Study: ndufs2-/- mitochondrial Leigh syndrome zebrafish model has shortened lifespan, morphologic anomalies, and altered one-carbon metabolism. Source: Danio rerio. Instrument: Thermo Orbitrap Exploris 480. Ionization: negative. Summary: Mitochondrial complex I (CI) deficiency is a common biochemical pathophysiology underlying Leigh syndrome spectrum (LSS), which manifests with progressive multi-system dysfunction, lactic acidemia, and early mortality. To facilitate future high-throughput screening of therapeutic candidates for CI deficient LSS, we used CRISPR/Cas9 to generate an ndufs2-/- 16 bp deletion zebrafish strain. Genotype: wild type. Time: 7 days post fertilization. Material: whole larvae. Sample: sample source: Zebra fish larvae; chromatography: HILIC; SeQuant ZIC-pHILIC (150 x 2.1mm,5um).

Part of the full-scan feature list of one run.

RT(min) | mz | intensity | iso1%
6.81 | 341.172 | 1.4e5 | -
6.81 | 176.003 | 1.3e5 | -
6.81 | 671.804 | 1.2e5 | 54
6.81 | 345.215 | 1.2e5 | -
6.81 | 104.036 | 1.1e5 | -
6.83 | 217.004 | 1.9e6 | -
6.83 | 175.025 | 3.3e5 | -
6.83 | 163.040 | 1.3e5 | -
6.83 | 141.020 | 1.1e5 | -
6.83 | 383.123 | 1.0e5 | -
6.86 | 181.070 | 9.5e5 | -
6.86 | 262.070 | 4.9e5 | -
6.86 | 176.057 | 3.1e5 | -
6.86 | 238.026 | 2.2e5 | -
6.86 | 182.057 | 2.1e5 | -
6.86 | 453.178 | 2.1e5 | -
6.86 | 202.049 | 2.0e5 | -
6.86 | 278.044 | 1.7e5 | -
6.86 | 218.023 | 1.6e5 | -
6.86 | 185.022 | 1.6e5 | -
6.86 | 114.020 | 1.5e5 | -
6.88 | 142.999 | 2.0e6 | -
6.88 | 199.038 | 7.7e5 | -
6.88 | 306.102 | 1.4e5 | -
6.88 | 204.088 | 1.3e5 | -
6.90 | 155.047 | 1.1e6 | 8
6.93 | 175.073 | 2.5e5 | -
6.93 | 212.068 | 1.8e5 | -
6.93 | 210.014 | 1.6e5 | -
6.93 | 190.073 | 1.3e5 | -
6.93 | 171.078 | 1.2e5 | -
6.93 | 327.234 | 1.1e5 | -
6.93 | 433.195 | 1.0e5 | -
6.95 | 308.099 | 2.3e5 | -
6.95 | 859.915 | 1.8e5 | 74
6.95 | 225.100 | 1.4e5 | -
6.98 | 165.020 | 2.0e6 | -
6.98 | 102.056 | 1.9e6 | -
6.98 | 214.066 | 1.3e6 | 8
6.98 | 236.043 | 4.5e5 | -
6.98 | 173.057 | 4.4e5 | -
6.98 | 216.015 | 2.0e5 | -
6.98 | 486.714 | 1.8e5 | -
6.98 | 246.110 | 1.1e5 | -
6.98 | 178.055 | 1.1e5 | -
6.98 | 162.078 | 1.0e5 | -
7.00 | 211.029 | 1.3e6 | 6
7.00 | 338.110 | 1.3e6 | 12
7.00 | 168.078 | 6.0e5 | -
7.00 | 203.020 | 4.0e5 | -
7.00 | 145.062 | 2.4e5 | -
7.00 | 220.083 | 1.6e5 | -
7.00 | 170.997 | 1.4e5 | -
7.00 | 236.048 | 1.3e5 | -
7.00 | 212.988 | 1.3e5 | -
7.00 | 130.015 | 1.1e5 | -
7.02 | 284.268 | 2.0e6 | -
7.02 | 236.005 | 5.4e5 | -
7.02 | 201.041 | 3.1e5 | -
7.02 | 205.083 | 2.4e5 | -
7.02 | 152.996 | 1.7e5 | -
7.02 | 263.016 | 1.5e5 | -
7.02 | 226.992 | 1.4e5 | -
7.02 | 279.010 | 1.4e5 | -
7.02 | 323.020 | 1.3e5 | -
7.02 | 192.088 | 1.3e5 | -
7.02 | 185.969 | 1.2e5 | -
7.02 | 294.102 | 1.0e5 | -
7.05 | 171.067 | 1.0e6 | -
7.05 | 111.009 | 8.9e5 | -
7.05 | 181.072 | 8.5e5 | -
7.05 | 545.272 | 2.6e5 | 55
7.05 | 320.038 | 1.6e5 | -
7.05 | 300.040 | 1.5e5 | -
7.05 | 315.205 | 1.3e5 | -
7.05 | 736.353 | 1.3e5 | -
7.05 | 103.060 | 1.1e5 | -
7.07 | 217.049 | 5.5e5 | -
7.07 | 173.094 | 4.7e5 | -
7.07 | 310.079 | 2.4e5 | -
7.07 | 387.189 | 2.4e5 | -
7.07 | 219.046 | 1.6e5 | -
7.07 | 216.099 | 1.6e5 | -
7.07 | 163.062 | 1.2e5 | -
7.09 | 233.031 | 8.7e5 | -
7.09 | 294.084 | 4.4e5 | -
7.09 | 274.130 | 3.3e5 | -
7.09 | 111.020 | 3.0e5 | -
7.12 | 287.125 | 1.5e6 | 14
7.12 | 234.062 | 7.4e5 | 8
7.12 | 172.958 | 5.8e5 | -
7.12 | 259.130 | 2.7e5 | -
7.12 | 278.089 | 2.6e5 | -
7.12 | 132.031 | 2.0e5 | -
7.12 | 403.074 | 2.0e5 | -
7.12 | 735.851 | 1.8e5 | -
7.12 | 296.082 | 1.4e5 | -
7.12 | 241.095 | 1.2e5 | -
7.12 | 369.128 | 1.2e5 | -
7.12 | 252.067 | 1.1e5 | -
